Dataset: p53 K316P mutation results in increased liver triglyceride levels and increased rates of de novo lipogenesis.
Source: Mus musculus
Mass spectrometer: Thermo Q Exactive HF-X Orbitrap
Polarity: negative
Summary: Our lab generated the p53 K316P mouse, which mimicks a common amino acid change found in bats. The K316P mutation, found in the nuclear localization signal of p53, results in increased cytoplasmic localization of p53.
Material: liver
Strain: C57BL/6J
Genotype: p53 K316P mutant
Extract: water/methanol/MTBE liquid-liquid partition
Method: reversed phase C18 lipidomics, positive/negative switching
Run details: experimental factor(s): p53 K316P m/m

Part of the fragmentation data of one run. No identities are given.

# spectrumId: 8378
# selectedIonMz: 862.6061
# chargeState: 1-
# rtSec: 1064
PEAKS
217.1994 <100>  213.0137 <97>  217.2242 <53>  397.6685 <40>  439.1200 <37>  83.9640 <34>
$$$$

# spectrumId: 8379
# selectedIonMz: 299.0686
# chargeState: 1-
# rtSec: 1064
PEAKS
257.0215 <100>  278.9841 <50>  299.0679 <47>  217.1972 <25>  213.0138 <14>  287.2576 <7>  232.8522 <7>  55.9790 <7>  141.1383 <6>
$$$$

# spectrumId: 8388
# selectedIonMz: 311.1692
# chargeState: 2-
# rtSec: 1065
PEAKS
311.1686 <100>  215.2866 <10>  183.0119 <10>  290.9865 <6>  60.8800 <3>  174.9553 <2>  227.8828 <2>  94.7690 <2>  117.4763 <2>  156.3015 <2>
$$$$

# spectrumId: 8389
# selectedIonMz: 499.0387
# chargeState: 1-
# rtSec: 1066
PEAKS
453.0343 <100>  302.1885 <25>  61.0089 <17>  306.0371 <12>  322.9424 <12>  55.0437 <12>
$$$$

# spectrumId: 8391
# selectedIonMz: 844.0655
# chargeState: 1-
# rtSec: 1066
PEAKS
61.0016 <100>  74.9112 <51>  619.2144 <50>  612.7091 <49>  74.8774 <45>  122.0072 <44>
$$$$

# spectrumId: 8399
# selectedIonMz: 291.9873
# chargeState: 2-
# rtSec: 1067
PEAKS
228.0251 <100>  291.9875 <96>  61.0024 <3>  250.1158 <2>  95.3604 <2>  222.1660 <2>  140.6578 <2>
$$$$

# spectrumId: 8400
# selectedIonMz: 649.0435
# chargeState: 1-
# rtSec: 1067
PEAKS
649.0445 <100>  435.0222 <26>  61.0036 <20>  175.0361 <15>  513.5007 <14>  213.0135 <13>
$$$$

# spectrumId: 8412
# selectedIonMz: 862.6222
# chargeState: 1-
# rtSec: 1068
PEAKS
214.9185 <100>  214.9447 <99>  213.0141 <89>  60.9592 <53>  302.2310 <40>  450.0108 <29>  372.8264 <27>  126.8649 <24>
$$$$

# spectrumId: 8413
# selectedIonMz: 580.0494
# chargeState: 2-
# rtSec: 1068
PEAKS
580.0489 <100>  302.2390 <16>  367.0364 <13>  61.0140 <9>  534.2276 <5>  72.0469 <5>  61.6561 <5>  118.4996 <5>  94.1497 <5>  337.3802 <4>
$$$$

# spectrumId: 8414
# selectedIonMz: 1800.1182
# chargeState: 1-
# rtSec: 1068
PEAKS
302.2348 <100>  713.1846 <27>  653.9492 <25>  612.4122 <24>  378.9332 <24>  175.7663 <23>  136.6442 <22>  180.5224 <20>
$$$$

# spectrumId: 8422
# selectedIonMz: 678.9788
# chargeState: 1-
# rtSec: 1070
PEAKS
166.9917 <100>  314.9863 <18>  61.0066 <16>  678.9839 <14>  302.1817 <11>  496.1171 <7>  527.0090 <7>  510.0313 <7>  54.8920 <6>  179.2188 <6>
$$$$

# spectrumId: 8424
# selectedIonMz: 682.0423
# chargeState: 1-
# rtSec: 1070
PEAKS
453.0345 <100>  213.0139 <57>  217.9567 <57>  682.0391 <52>  310.2800 <33>  531.4127 <32>  183.8007 <28>  140.0473 <25>  103.0583 <24>  72.9910 <24>
$$$$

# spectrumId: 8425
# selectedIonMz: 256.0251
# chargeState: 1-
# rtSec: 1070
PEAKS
256.0249 <100>  213.0144 <49>  61.0100 <37>  91.9391 <25>  50.9116 <25>  52.0219 <23>
$$$$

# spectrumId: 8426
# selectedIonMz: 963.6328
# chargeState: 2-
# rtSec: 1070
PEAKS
227.2007 <100>  210.0170 <95>  1133.8059 <60>  1920.1350 <59>  696.8498 <51>  690.7167 <48>  136.7733 <47>  205.8589 <42>
$$$$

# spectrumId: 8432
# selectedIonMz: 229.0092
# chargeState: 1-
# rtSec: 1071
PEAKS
229.0091 <100>
$$$$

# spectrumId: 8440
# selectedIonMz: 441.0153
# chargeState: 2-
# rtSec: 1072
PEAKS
441.0166 <100>  215.6493 <16>  215.6758 <15>  60.8282 <8>  64.7268 <5>  52.3298 <5>  132.6651 <5>  66.1567 <5>  144.4598 <5>  125.3620 <5>
$$$$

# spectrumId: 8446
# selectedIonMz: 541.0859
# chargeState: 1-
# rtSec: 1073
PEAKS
497.0959 <100>  213.0140 <80>  195.0239 <8>
$$$$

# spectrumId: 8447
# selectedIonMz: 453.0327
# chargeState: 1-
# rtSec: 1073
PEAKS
453.0344 <100>  213.0139 <45>  143.0106 <22>  112.9844 <9>  374.6532 <6>  235.1689 <5>  253.0773 <5>  413.3306 <5>  135.9573 <5>  192.1281 <5>
$$$$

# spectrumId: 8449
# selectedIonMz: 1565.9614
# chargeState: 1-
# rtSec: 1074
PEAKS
217.4304 <100>  217.4517 <50>  455.1563 <41>  808.9581 <40>  455.0669 <38>  390.4430 <38>  1006.0197 <37>  332.9273 <36>  138.1489 <33>
$$$$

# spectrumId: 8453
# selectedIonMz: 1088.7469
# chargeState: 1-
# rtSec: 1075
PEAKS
197.1294 <100>  155.0818 <63>  218.9389 <57>  143.1183 <51>  1088.7427 <37>  508.3551 <30>  968.6938 <29>  1084.6377 <28>  256.2060 <27>  101.0712 <27>
$$$$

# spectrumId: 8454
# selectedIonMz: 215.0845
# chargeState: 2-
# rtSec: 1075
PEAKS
194.9877 <100>  166.9921 <55>  125.8719 <50>  217.1605 <44>  60.7172 <31>  195.0047 <29>  65.3253 <21>  52.4387 <21>  56.8980 <20>  72.8456 <20>
$$$$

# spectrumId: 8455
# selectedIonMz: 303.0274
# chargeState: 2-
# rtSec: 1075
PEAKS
257.0219 <100>  217.1444 <46>  216.9895 <27>  282.9787 <27>  60.7161 <15>  55.0819 <13>  50.5358 <12>  50.9829 <12>  278.1299 <12>  210.0249 <12>
$$$$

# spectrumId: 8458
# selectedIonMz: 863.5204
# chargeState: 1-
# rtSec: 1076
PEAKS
213.0141 <100>  61.0012 <48>  327.7450 <29>
$$$$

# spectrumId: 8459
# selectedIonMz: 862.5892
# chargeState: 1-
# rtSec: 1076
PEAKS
213.0135 <100>  61.0037 <74>  187.2029 <45>  88.9901 <43>  61.0005 <41>  473.5396 <40>
$$$$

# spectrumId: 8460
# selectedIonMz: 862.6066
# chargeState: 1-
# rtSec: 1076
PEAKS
218.8326 <100>  213.0143 <48>  840.0425 <39>  330.2404 <38>  430.4069 <38>  305.7899 <37>  246.0060 <36>  101.8985 <33>  95.8812 <31>  261.8516 <30>
$$$$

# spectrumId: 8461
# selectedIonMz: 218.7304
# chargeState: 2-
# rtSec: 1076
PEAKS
198.9814 <100>  170.9868 <45>  178.9912 <44>  198.9994 <39>  190.9874 <25>  132.9893 <23>  60.6505 <21>  152.0654 <19>  95.9019 <19>  58.1883 <18>
$$$$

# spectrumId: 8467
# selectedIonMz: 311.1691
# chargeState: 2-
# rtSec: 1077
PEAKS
311.1686 <100>  183.0113 <9>  290.9874 <9>  60.7224 <5>  217.0307 <5>  242.9878 <3>  144.0022 <3>  123.4776 <3>  250.9957 <3>  186.9898 <3>
$$$$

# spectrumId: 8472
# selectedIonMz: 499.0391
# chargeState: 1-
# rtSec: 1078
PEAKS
453.0348 <100>  302.1905 <36>  61.0074 <26>  433.3896 <16>  213.0137 <15>  303.8825 <13>  238.0981 <12>
$$$$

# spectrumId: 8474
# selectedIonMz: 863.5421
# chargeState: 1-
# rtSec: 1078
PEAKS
213.0149 <100>  218.9192 <65>  218.9411 <50>  734.9250 <39>  570.9669 <36>  259.8116 <35>  255.0121 <34>  116.8391 <34>  487.3780 <32>  209.9857 <32>
$$$$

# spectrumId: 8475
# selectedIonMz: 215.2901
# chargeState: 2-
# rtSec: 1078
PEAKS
125.8722 <100>  194.9880 <37>  157.8626 <35>  166.9918 <20>  218.9213 <19>  128.9947 <12>  126.8795 <9>  186.8976 <8>  60.0707 <7>  120.8906 <7>
$$$$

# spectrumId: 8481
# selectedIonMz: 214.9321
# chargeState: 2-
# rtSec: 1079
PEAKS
125.8723 <100>  194.9868 <54>  157.8624 <39>  166.9924 <38>  217.9108 <36>  195.0060 <19>  91.6894 <15>  64.1358 <15>  60.6819 <15>  129.3880 <14>
$$$$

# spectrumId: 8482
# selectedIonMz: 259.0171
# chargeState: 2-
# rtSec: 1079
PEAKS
259.0172 <100>  213.0140 <25>  143.0101 <9>  239.0134 <7>  217.8932 <4>  163.0165 <3>  257.0032 <2>  192.9882 <2>  211.0163 <2>  60.6821 <2>
$$$$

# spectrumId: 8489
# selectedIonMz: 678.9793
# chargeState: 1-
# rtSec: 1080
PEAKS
166.9918 <100>  61.0043 <24>  314.9852 <18>  678.9861 <14>  445.3140 <9>  56.9068 <8>  59.9907 <8>
$$$$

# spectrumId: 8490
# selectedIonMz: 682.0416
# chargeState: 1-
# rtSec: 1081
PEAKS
453.0310 <100>  217.9385 <95>  682.0396 <85>  213.0133 <60>  94.0000 <35>  223.2401 <33>  193.0512 <32>  270.0278 <29>
$$$$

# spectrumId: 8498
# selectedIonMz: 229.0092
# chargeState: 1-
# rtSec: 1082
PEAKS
229.0091 <100>
$$$$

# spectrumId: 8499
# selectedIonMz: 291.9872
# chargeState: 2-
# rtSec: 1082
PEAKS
228.0250 <100>  291.9873 <94>  228.0511 <5>  61.0039 <5>  302.1880 <4>  71.0595 <2>  116.8223 <2>  98.6073 <2>  146.5946 <2>  217.3982 <2>
$$$$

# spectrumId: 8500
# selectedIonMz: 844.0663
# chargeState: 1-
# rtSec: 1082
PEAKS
60.9989 <100>  74.0030 <79>  61.0019 <78>  128.0814 <69>  127.9818 <65>  98.1244 <63>
$$$$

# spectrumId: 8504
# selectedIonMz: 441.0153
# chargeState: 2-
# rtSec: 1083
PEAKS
441.0161 <100>  215.6505 <13>  215.6772 <11>  60.8293 <7>  60.8260 <6>  75.5622 <5>  153.6462 <5>  53.7399 <4>  62.5994 <4>  75.7266 <4>
$$$$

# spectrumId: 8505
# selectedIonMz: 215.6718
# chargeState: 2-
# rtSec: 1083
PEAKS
125.8722 <100>  157.8619 <46>  218.9099 <42>  194.9867 <32>  166.9921 <23>  60.6482 <17>  126.8803 <16>  228.6003 <13>  172.4045 <12>  82.8339 <12>
$$$$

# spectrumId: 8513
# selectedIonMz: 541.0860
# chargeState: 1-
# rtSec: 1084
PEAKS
497.0954 <100>  213.0140 <72>  195.0224 <8>  361.7940 <6>  231.0234 <6>  512.1895 <6>  338.2855 <6>  86.0431 <5>
$$$$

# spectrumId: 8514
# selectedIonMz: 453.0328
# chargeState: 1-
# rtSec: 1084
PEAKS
453.0334 <100>  213.0138 <58>  143.0099 <27>  257.0211 <10>  239.0097 <7>  392.6657 <6>  131.0105 <6>  384.9725 <6>  422.4452 <6>  328.9881 <6>
$$$$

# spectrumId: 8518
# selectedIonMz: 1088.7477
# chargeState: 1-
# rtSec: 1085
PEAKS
197.1289 <100>  143.1188 <61>  218.9366 <59>  155.0820 <57>  186.1245 <40>  256.2043 <37>  893.6217 <30>  508.3526 <29>  577.2834 <25>  320.8033 <25>
$$$$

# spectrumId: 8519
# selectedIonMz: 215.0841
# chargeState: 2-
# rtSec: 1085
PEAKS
125.8723 <100>  194.9869 <45>  217.1559 <44>  157.8624 <37>  166.9922 <31>  60.7175 <20>  122.8929 <17>  128.9942 <14>  89.4728 <12>  53.8083 <12>
$$$$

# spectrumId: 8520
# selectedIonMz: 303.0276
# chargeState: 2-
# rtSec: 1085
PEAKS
257.0209 <100>  217.4255 <40>  216.9886 <26>  60.7029 <25>  298.6665 <14>  242.1296 <14>  69.9151 <13>  54.5225 <12>
$$$$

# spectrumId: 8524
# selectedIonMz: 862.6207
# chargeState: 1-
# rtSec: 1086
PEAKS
60.9991 <100>  213.0155 <91>  367.0160 <60>  425.1800 <58>  606.1661 <54>  62.0197 <50>  126.8979 <50>  82.0835 <49>  147.9733 <47>
$$$$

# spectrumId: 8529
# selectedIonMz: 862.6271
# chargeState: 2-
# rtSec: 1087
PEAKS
217.3064 <100>  217.2830 <49>  434.0241 <38>  339.5754 <32>  253.3455 <31>  181.6239 <29>  142.9724 <28>
$$$$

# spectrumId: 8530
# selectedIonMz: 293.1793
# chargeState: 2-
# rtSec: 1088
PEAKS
293.1793 <100>  96.9589 <46>  229.0285 <10>  217.2876 <10>  272.9976 <7>  228.0251 <5>  60.7086 <5>  252.9910 <3>  193.1588 <3>  242.9853 <3>
$$$$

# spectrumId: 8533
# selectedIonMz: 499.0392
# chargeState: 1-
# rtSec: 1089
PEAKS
453.0323 <100>  218.8423 <30>  213.0141 <20>  358.1938 <14>  167.9616 <13>  283.8247 <12>  197.8660 <12>  226.8695 <11>
$$$$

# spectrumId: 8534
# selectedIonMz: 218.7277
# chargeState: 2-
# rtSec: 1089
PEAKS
198.9823 <100>  170.9866 <79>  178.9921 <44>  190.9891 <42>  59.1988 <37>  80.3724 <35>  56.8818 <32>
$$$$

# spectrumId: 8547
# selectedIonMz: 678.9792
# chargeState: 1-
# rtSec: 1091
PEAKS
166.9918 <100>  61.0006 <17>  378.4070 <13>  118.0597 <12>  130.0027 <10>
$$$$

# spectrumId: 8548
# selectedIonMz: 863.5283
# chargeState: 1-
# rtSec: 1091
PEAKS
214.9326 <100>  213.0144 <29>  60.9591 <19>  482.3156 <14>  225.2158 <12>  843.3739 <12>  499.8830 <11>  596.9140 <11>  321.8033 <10>  136.0664 <10>
$$$$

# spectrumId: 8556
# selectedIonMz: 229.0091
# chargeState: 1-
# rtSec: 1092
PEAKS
229.0094 <100>
$$$$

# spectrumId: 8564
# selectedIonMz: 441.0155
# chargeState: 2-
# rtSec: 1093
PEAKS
441.0163 <100>  61.0044 <6>  116.4550 <5>  149.4236 <5>  156.7625 <5>  58.9075 <5>  56.8443 <5>  185.0865 <4>
$$$$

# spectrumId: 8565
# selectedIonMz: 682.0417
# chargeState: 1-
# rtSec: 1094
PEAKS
453.0376 <100>  682.0422 <48>  213.0151 <36>  105.0005 <24>  116.9445 <21>  282.2136 <19>
$$$$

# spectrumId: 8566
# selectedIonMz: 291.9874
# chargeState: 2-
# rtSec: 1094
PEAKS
228.0251 <100>  291.9872 <93>  218.9235 <6>  60.6509 <3>  218.9031 <3>  122.7571 <2>  81.6731 <2>
$$$$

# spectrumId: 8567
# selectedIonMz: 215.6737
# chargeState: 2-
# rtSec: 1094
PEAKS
125.8722 <100>  157.8625 <41>  122.8932 <10>  126.8799 <5>  218.9184 <5>  170.8698 <5>  194.9875 <5>  186.8973 <5>  218.8972 <4>  166.9922 <4>
$$$$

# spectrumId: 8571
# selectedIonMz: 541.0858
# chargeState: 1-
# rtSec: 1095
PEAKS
497.0955 <100>  213.0143 <85>  61.0057 <17>  137.0751 <9>  443.1505 <8>  387.9847 <8>  262.9425 <7>  338.6611 <7>
$$$$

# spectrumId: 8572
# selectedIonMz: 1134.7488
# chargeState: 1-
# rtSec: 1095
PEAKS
302.2403 <100>  365.9319 <65>  886.3390 <64>  414.9582 <60>  176.9704 <57>  195.1601 <57>  133.0531 <54>  242.0766 <53>
$$$$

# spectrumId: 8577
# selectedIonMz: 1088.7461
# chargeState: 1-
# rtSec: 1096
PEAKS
197.1291 <100>  143.1184 <65>  155.0819 <64>  186.1243 <59>  1088.7523 <47>  256.2016 <38>  968.8328 <35>  101.0706 <33>  191.0982 <31>  425.0864 <30>
$$$$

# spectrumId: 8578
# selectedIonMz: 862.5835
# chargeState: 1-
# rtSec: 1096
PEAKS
213.0136 <100>  61.0008 <69>  840.6249 <51>  475.0383 <49>  344.9822 <48>  132.1091 <47>  100.1396 <42>  212.0465 <41>  135.8926 <39>  113.0008 <37>
$$$$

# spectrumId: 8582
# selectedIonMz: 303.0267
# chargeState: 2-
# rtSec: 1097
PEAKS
257.0208 <100>  217.1474 <34>  216.9890 <17>  282.9792 <16>  181.6248 <12>  60.7162 <12>  172.6808 <11>  53.1142 <10>  148.0929 <10>  53.2555 <10>
$$$$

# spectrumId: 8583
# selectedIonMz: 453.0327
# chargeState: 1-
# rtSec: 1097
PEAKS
453.0338 <100>  213.0140 <57>  143.0101 <24>  302.1825 <10>  61.0020 <9>  350.7516 <8>  417.9980 <7>  153.9612 <6>
$$$$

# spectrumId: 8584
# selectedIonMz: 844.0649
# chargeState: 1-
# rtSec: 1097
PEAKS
60.9994 <100>  632.0360 <60>  702.7875 <57>  526.6667 <53>  547.4359 <52>  68.0520 <52>  567.9063 <50>  299.3438 <50>  612.9176 <49>  330.0341 <49>
$$$$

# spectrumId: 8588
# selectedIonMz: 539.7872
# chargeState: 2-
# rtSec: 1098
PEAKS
215.0957 <100>  215.1216 <96>  213.0139 <71>  146.9380 <61>  496.0985 <60>  60.9130 <48>  91.4868 <31>  54.7057 <28>  107.6135 <26>  302.1886 <26>
$$$$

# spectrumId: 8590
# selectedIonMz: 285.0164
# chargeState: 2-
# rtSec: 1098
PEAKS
257.0214 <100>  217.4314 <28>  244.9839 <14>  264.9878 <11>  60.7007 <9>  216.9922 <9>  125.4240 <8>  89.1468 <8>  120.7875 <7>  294.8125 <7>
$$$$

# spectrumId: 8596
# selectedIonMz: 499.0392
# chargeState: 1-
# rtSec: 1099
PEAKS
453.0329 <100>  215.2712 <30>  213.0143 <13>  143.1063 <7>
$$$$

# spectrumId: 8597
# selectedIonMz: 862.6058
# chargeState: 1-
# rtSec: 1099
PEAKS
218.9425 <100>  213.0153 <91>  218.9221 <82>  712.5155 <54>  272.0122 <54>  462.5360 <53>  666.8687 <51>  216.8240 <49>  142.9559 <45>
$$$$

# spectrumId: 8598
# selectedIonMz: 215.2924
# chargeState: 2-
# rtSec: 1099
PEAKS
125.8725 <100>  157.8620 <34>  122.8933 <31>  186.8973 <29>  194.9874 <24>  166.9912 <14>  218.9190 <12>  60.6493 <11>  184.1459 <7>  57.3762 <7>
$$$$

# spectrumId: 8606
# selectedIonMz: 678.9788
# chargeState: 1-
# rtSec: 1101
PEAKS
166.9914 <100>  302.1879 <33>  61.0022 <29>  466.8882 <22>  314.9856 <21>  60.9990 <19>  457.4938 <19>  286.9771 <19>  120.0851 <18>
$$$$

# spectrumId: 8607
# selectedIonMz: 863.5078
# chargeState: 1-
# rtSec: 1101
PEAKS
213.0135 <100>  61.0055 <95>  302.2395 <84>  705.9990 <73>  435.0203 <44>  60.9919 <43>  273.7337 <43>
$$$$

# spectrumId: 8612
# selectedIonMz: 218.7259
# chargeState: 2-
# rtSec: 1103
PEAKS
198.9820 <100>  170.9869 <64>  60.6509 <47>  178.9926 <46>  64.1747 <31>  95.6620 <31>  204.7348 <31>  157.1911 <31>  72.2013 <31>  65.9639 <30>
$$$$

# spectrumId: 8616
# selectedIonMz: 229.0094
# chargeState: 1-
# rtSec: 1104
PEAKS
229.0094 <100>
$$$$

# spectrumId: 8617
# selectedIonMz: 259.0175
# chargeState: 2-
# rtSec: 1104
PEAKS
259.0177 <100>  213.0143 <27>  143.0107 <11>  239.0136 <6>  217.9469 <3>  211.0161 <3>  163.0167 <2>  257.0056 <2>  214.0172 <2>  221.8417 <2>
$$$$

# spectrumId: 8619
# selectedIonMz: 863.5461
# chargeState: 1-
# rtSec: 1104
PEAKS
60.9996 <100>  302.2379 <93>  213.0153 <88>  568.6277 <45>  62.0497 <42>  233.2766 <40>
$$$$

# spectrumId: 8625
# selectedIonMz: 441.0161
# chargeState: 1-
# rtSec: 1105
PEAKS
441.0168 <100>  217.3241 <18>  105.1146 <5>  217.3016 <5>  265.0025 <5>  61.4482 <5>  141.2050 <5>  75.1552 <4>
$$$$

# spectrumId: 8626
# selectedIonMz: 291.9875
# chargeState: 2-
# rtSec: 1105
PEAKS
228.0251 <100>  291.9872 <96>  61.0042 <3>  61.0013 <3>  63.5072 <3>  82.4556 <3>  227.5052 <2>  68.8533 <2>  282.5594 <2>  69.5323 <2>
$$$$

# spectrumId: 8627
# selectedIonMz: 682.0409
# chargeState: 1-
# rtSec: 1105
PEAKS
453.0323 <100>  682.0350 <37>  61.0005 <35>  213.0133 <25>  622.0952 <24>  133.9697 <22>  630.6297 <22>  135.0915 <19>
$$$$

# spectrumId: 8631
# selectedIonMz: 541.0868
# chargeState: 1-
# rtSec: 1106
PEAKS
497.0966 <100>  213.0148 <86>  214.9365 <83>  60.9561 <16>  195.0259 <13>  209.0460 <11>  414.2361 <11>  88.0074 <10>  118.0296 <10>  282.8811 <9>
$$$$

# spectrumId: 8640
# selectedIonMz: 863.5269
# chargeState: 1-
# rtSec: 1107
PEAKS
61.0015 <100>  302.2413 <96>  213.0128 <77>  757.3901 <71>  703.5706 <59>  257.9187 <58>  156.8040 <56>  78.0967 <52>  100.9926 <49>
$$$$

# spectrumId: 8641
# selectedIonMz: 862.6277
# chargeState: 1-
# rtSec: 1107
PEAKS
213.0135 <100>  60.9988 <89>  61.0018 <82>  620.0570 <72>  223.8332 <68>  473.7675 <63>
$$$$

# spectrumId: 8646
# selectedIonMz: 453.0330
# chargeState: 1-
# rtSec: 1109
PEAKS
453.0335 <100>  213.0140 <44>  143.0105 <26>  217.1446 <23>  447.1308 <7>  139.9608 <7>  425.4079 <6>  297.0587 <6>
$$$$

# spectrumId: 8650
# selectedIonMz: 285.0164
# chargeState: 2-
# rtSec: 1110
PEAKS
257.0210 <100>  264.9895 <19>  302.1892 <17>  163.2310 <11>  103.2447 <11>  61.0009 <11>  61.0757 <10>  257.7240 <10>  62.2209 <9>  104.5106 <9>
$$$$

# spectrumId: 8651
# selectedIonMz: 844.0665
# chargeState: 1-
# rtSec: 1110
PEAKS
61.0006 <100>  702.8962 <59>  85.9117 <54>  107.8501 <51>  539.9460 <49>  425.7708 <49>  60.9976 <45>  112.8875 <44>
$$$$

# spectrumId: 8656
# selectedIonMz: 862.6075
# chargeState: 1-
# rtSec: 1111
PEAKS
213.0141 <100>  757.3754 <97>  283.9123 <89>  402.8915 <89>  425.9667 <83>  162.0160 <77>
$$$$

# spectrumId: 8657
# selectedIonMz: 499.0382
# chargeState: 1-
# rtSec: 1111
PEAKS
453.0316 <100>  191.1768 <16>  462.9394 <16>  277.9557 <14>
$$$$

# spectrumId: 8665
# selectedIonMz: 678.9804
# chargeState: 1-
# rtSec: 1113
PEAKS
166.9924 <100>  61.0050 <37>  302.2431 <34>  414.6852 <20>  247.9905 <20>  230.8646 <18>  90.9347 <16>
$$$$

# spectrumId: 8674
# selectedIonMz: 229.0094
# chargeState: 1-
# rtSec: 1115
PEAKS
229.0094 <100>
$$$$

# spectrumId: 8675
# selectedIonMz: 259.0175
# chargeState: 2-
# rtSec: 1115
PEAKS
259.0177 <100>  213.0141 <27>  143.0105 <10>  239.0130 <6>  217.9640 <4>  211.0158 <3>  163.0166 <2>  257.0039 <2>  221.8428 <2>  192.9892 <2>
$$$$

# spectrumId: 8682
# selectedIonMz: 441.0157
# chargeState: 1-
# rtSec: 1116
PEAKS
441.0149 <100>  302.2359 <8>  61.0049 <5>  264.9960 <5>  173.0455 <5>
$$$$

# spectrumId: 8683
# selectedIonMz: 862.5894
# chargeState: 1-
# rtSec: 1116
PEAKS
61.0023 <100>  213.0148 <59>  313.9847 <42>
$$$$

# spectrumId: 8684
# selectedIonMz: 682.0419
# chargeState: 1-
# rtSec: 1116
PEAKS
453.0331 <100>  218.8221 <63>  218.8466 <60>  682.0452 <42>  213.0134 <41>  666.8672 <32>  632.1309 <30>  671.5344 <28>  375.1810 <28>  467.7171 <28>
$$$$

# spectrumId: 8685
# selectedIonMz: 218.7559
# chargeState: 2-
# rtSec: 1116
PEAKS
198.9821 <100>  60.6488 <54>  154.9920 <51>  59.1130 <50>  190.9867 <46>  170.9860 <39>  203.6952 <39>  58.9153 <34>  168.2048 <33>  90.7430 <33>
$$$$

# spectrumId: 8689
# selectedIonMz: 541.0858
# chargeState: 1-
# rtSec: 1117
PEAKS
497.0952 <100>  213.0136 <62>  215.0771 <47>  60.9166 <10>  215.1023 <9>  198.1716 <7>  358.1635 <7>  135.9575 <6>
$$$$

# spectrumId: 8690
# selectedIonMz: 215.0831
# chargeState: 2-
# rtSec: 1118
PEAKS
125.8722 <100>  122.8927 <67>  194.9866 <63>  186.8970 <56>  218.9420 <36>  157.8627 <32>  166.9924 <32>  60.6487 <30>  116.9941 <21>  136.7128 <19>
$$$$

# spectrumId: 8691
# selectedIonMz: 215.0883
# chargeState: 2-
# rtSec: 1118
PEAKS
125.8720 <100>  122.8933 <89>  186.8971 <85>  194.9864 <74>  166.9919 <46>  157.8622 <44>  218.9337 <32>  218.9132 <25>  60.6470 <24>  90.2570 <21>
$$$$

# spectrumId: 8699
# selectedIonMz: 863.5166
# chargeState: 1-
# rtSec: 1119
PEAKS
213.0142 <100>  60.9986 <57>  220.0282 <35>  69.0311 <33>  86.0622 <33>  158.1173 <30>  135.0429 <28>
$$$$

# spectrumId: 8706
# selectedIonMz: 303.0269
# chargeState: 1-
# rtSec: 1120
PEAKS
257.0220 <100>  217.1338 <34>  282.9805 <15>  223.2618 <14>  214.1202 <12>  219.9925 <12>  90.9055 <11>
$$$$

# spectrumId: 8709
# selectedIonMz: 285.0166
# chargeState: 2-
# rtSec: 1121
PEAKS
257.0214 <100>  264.9895 <14>  244.9838 <9>  217.4130 <9>  96.4362 <8>  302.1728 <8>  50.1384 <8>  178.7912 <7>  302.2389 <7>  83.3950 <7>
$$$$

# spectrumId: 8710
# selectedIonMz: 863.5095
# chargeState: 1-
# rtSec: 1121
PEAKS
213.0138 <100>  771.9252 <46>  99.8930 <40>  720.4322 <39>  484.2268 <37>  285.7026 <35>
$$$$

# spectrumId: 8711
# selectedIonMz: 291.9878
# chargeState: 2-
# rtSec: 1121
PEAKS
228.0254 <100>  291.9878 <92>  217.3142 <9>  228.0509 <5>  60.7068 <5>  217.2924 <3>  122.2780 <3>  64.8806 <2>  257.0036 <2>  224.6975 <2>
$$$$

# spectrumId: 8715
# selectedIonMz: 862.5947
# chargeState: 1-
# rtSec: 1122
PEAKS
213.0135 <100>  173.0365 <47>  204.8540 <43>  142.0243 <40>
$$$$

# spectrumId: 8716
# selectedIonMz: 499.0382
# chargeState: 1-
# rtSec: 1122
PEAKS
453.0331 <100>  215.2717 <49>  390.0062 <17>  237.8192 <16>  157.0728 <15>  435.2228 <13>  262.0842 <12>
$$$$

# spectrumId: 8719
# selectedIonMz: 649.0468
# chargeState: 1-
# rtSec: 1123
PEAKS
649.0511 <100>  60.9995 <36>  302.2365 <36>  435.0236 <31>  293.9957 <20>  178.1834 <15>
$$$$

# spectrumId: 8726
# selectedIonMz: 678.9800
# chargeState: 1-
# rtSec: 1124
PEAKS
166.9917 <100>  217.0182 <68>  217.0439 <49>  249.9657 <28>  66.9802 <24>  122.0040 <24>  209.0126 <23>
$$$$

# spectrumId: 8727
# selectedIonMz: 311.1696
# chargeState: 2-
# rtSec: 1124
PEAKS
311.1692 <100>  183.0115 <11>  61.0044 <6>  290.9877 <6>  302.2398 <4>  229.7041 <3>  148.2004 <3>  136.7130 <3>  52.6632 <2>  63.9835 <2>
$$$$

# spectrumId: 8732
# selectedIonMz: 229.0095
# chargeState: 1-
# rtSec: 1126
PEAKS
229.0094 <100>
$$$$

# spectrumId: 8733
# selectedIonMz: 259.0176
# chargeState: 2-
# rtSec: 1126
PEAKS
259.0176 <100>  213.0141 <29>  143.0110 <11>  239.0123 <7>  217.9433 <4>  211.0165 <4>  192.9886 <2>  163.0166 <2>  221.8418 <2>  223.8385 <2>
$$$$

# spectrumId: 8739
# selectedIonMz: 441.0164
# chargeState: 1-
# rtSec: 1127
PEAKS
441.0167 <100>  215.6686 <24>  78.7555 <5>  60.8247 <5>  60.8276 <5>  389.3106 <5>  94.5739 <4>  94.1557 <4>
$$$$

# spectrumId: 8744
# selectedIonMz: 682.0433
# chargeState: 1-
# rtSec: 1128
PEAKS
453.0315 <100>  682.0455 <64>  60.9975 <43>  213.0143 <43>  61.0006 <27>  114.9898 <23>  505.4120 <21>  596.0848 <20>
$$$$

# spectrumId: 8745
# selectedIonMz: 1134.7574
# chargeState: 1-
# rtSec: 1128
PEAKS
706.1495 <100>  285.4541 <62>  381.7190 <59>
$$$$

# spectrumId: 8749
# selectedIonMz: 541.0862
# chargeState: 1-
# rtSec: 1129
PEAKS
497.0965 <100>  213.0143 <86>  215.0771 <77>  60.9165 <14>  207.2270 <9>
$$$$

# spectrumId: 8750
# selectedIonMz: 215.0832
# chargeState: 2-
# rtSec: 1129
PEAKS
125.8718 <100>  122.8935 <88>  166.9925 <51>  218.9170 <49>  186.8976 <47>  218.9392 <43>  194.9890 <40>  157.8635 <39>  60.6466 <28>  195.0068 <27>
$$$$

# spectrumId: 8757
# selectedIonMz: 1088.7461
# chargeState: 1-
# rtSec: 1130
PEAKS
197.1285 <100>  155.0813 <67>  302.1846 <65>  186.1242 <63>  143.1176 <52>  893.6136 <51>  172.1095 <40>  705.1584 <38>  101.0714 <36>  723.9082 <35>
$$$$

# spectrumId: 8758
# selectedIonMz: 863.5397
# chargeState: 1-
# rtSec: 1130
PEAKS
213.0140 <100>  60.9990 <34>  61.0025 <32>  703.4709 <30>  594.6703 <27>  445.9379 <25>  532.6754 <25>
$$$$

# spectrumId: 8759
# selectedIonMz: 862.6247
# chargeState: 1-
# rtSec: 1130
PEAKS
60.9993 <100>  213.0134 <77>  92.0396 <40>  83.8747 <39>
$$$$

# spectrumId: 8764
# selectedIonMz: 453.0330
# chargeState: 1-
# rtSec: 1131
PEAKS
453.0335 <100>  213.0141 <42>  143.0108 <20>  239.0113 <8>  92.9941 <8>  302.1885 <7>
$$$$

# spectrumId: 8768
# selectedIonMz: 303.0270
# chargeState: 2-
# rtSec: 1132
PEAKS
257.0225 <100>  217.3141 <54>  282.9799 <28>  216.9904 <18>  101.4023 <18>  213.9025 <16>  122.8203 <16>  248.6458 <15>  98.9131 <15>  266.0551 <14>
$$$$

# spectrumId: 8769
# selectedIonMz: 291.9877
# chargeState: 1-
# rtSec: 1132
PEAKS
228.0250 <100>  291.9871 <94>  214.9474 <10>  214.9206 <9>  60.9573 <4>  60.9544 <4>
$$$$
